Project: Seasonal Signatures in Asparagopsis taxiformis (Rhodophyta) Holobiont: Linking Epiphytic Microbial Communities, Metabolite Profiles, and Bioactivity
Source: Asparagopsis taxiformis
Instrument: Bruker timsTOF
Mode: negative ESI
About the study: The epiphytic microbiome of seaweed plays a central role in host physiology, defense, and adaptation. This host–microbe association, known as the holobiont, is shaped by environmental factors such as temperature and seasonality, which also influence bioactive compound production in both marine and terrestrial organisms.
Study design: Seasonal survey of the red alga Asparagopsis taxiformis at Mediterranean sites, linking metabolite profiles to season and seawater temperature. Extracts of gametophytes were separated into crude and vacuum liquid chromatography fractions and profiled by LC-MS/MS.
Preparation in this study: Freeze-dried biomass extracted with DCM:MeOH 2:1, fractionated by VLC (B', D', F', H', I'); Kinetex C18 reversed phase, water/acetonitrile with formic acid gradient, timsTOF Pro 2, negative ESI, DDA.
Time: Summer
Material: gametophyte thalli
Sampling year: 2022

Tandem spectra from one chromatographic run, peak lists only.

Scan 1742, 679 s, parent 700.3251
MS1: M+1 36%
data = [(126.9052, 167), (312.2922, 911), (313.2946, 273), (456.2664, 165), (476.2751, 193), (496.2840, 167), (641.5442, 152), (641.5734, 1000), (642.5738, 289)]

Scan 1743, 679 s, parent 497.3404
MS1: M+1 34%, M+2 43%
data = [(126.9061, 303), (363.1877, 1000), (364.1840, 335), (433.2580, 362), (433.2700, 290), (434.2654, 349), (435.2637, 303)]

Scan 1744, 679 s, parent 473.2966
data = [(219.0887, 1000), (457.3538, 558)]

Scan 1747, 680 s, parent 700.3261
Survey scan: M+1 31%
data = [(126.9042, 288), (284.9962, 237), (312.2919, 863), (313.2942, 253), (456.2715, 322), (476.2760, 201), (496.2874, 158), (516.2879, 237), (641.5741, 1000), (642.5759, 356)]

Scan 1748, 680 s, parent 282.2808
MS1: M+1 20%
data = [(281.2485, 657), (282.2833, 1000)]

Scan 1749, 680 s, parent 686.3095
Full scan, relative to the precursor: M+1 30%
data = [(126.9024, 339), (312.2937, 960), (313.2900, 266), (641.5728, 1000), (642.5709, 537)]

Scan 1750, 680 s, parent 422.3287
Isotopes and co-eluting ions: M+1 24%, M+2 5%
data = [(422.3302, 1000)]

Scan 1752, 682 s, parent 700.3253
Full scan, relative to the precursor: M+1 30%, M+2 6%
data = [(126.9064, 74), (216.9867, 76), (244.9819, 78), (312.2923, 781), (313.2956, 297), (456.2651, 106), (476.2747, 364), (477.2790, 108), (496.2813, 137), (516.2892, 288), (578.2435, 80), (641.5721, 1000), (642.5741, 352)]

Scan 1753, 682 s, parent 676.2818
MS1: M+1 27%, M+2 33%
data = [(126.9048, 1000), (253.9142, 594)]

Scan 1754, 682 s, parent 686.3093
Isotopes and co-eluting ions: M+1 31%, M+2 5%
data = [(126.9027, 311), (312.2920, 449), (467.2267, 183), (476.2762, 165), (641.5476, 307), (641.5740, 1000), (642.5699, 281)]

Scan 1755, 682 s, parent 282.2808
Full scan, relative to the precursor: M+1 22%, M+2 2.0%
data = [(282.2842, 1000)]

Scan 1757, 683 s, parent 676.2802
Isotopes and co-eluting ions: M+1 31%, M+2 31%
data = [(126.9055, 1000)]

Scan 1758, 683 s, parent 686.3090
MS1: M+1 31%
data = [(116.9295, 165), (126.9058, 339), (312.2918, 1000), (456.2736, 223), (516.2831, 192), (540.2642, 170), (641.5685, 938), (642.5783, 237)]

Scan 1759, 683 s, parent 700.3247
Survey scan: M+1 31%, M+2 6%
data = [(126.9033, 55), (264.9921, 44), (293.1764, 55), (304.9989, 55), (312.2895, 1000), (313.2927, 221), (325.0066, 46), (456.2676, 71), (476.2742, 99), (495.1276, 58), (496.2809, 148), (516.2913, 58), (620.4398, 43), (641.5731, 550), (642.5800, 189)]

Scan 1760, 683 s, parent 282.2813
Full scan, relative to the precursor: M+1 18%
data = [(282.2786, 1000)]

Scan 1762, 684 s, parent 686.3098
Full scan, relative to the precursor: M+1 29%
data = [(126.9068, 529), (264.9889, 182), (312.2896, 729), (313.2918, 189), (329.2872, 146), (476.2769, 225), (496.2773, 204), (641.5781, 1000)]

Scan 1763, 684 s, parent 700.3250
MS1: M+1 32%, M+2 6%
data = [(126.9056, 99), (305.0002, 82), (312.2916, 1000), (313.2957, 272), (456.2721, 80), (476.2777, 148), (477.2814, 71), (496.2818, 124), (516.2855, 186), (560.2721, 78), (641.5725, 867), (642.5740, 292)]

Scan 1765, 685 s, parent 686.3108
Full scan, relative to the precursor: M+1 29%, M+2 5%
data = [(264.9899, 316), (312.2913, 690), (313.2956, 264), (477.2769, 245), (641.5717, 1000), (642.5734, 562)]

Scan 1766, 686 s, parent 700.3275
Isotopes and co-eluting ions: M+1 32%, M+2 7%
data = [(126.9059, 132), (227.1997, 88), (305.0054, 85), (312.2912, 1000), (313.2919, 254), (456.2691, 92), (476.2779, 195), (496.2795, 88), (516.2893, 188), (517.2870, 110), (561.3001, 70), (641.5734, 578), (642.5779, 150)]

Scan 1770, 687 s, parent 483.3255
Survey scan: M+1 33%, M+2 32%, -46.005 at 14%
data = [(126.9037, 1000)]

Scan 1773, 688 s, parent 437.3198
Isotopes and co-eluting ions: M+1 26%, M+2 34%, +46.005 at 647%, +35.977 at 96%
data = [(126.9054, 1000)]

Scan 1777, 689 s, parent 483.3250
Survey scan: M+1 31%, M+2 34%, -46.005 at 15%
data = [(117.0555, 1000)]

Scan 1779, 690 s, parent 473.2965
data = [(473.2800, 302), (473.3870, 1000)]

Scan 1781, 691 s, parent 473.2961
data = [(473.3834, 1000)]

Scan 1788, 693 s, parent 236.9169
data = [(218.9053, 1000)]

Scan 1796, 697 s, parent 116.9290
data = [(116.9285, 1000)]

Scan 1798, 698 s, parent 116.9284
data = [(100.9273, 542), (116.9276, 1000)]

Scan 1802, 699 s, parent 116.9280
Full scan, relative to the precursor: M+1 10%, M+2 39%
data = [(100.9255, 177), (116.9298, 1000)]

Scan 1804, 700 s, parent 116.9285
data = [(100.9264, 307), (116.9284, 1000)]

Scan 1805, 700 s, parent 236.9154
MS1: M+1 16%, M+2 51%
data = [(216.9099, 1000)]

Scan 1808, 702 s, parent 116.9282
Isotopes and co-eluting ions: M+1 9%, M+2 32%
data = [(100.9261, 515), (116.9280, 1000)]

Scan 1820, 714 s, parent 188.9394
data = [(114.9637, 47), (126.9057, 1000), (162.9577, 54), (188.9388, 135)]

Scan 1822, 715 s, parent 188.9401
data = [(126.9053, 1000)]

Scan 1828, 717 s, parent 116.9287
data = [(100.9276, 199), (116.9296, 1000)]

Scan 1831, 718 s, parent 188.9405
data = [(126.7328, 90), (126.9053, 1000)]

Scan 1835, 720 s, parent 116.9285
data = [(100.9269, 387), (116.9280, 1000)]

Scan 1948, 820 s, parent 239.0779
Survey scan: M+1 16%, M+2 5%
data = [(221.0686, 1000)]

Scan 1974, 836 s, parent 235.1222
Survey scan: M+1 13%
data = [(177.0919, 1000), (178.0954, 500), (235.1206, 638)]

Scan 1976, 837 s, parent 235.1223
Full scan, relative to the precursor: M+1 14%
data = [(177.0911, 1000), (207.1418, 696), (218.0987, 709), (235.1262, 519)]

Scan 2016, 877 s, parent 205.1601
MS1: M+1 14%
data = [(190.1341, 60), (205.1609, 1000)]

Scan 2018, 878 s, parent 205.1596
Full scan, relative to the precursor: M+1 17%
data = [(189.1291, 34), (205.1599, 1000)]

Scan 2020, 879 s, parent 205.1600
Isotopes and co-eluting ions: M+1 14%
data = [(205.1596, 1000)]

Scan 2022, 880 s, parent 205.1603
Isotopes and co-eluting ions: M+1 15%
data = [(189.1292, 81), (205.1607, 1000)]

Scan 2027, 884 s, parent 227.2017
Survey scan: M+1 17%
data = [(188.9400, 392), (206.9481, 291), (227.2036, 1000)]

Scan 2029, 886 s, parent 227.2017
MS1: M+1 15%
data = [(188.9399, 260), (227.2020, 1000)]

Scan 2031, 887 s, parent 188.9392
data = [(126.9047, 1000), (188.9389, 87)]

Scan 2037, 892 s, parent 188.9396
data = [(126.9050, 1000)]

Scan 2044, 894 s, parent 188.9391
data = [(126.9055, 1000), (188.9362, 134)]

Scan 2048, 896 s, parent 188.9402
data = [(126.9051, 1000)]
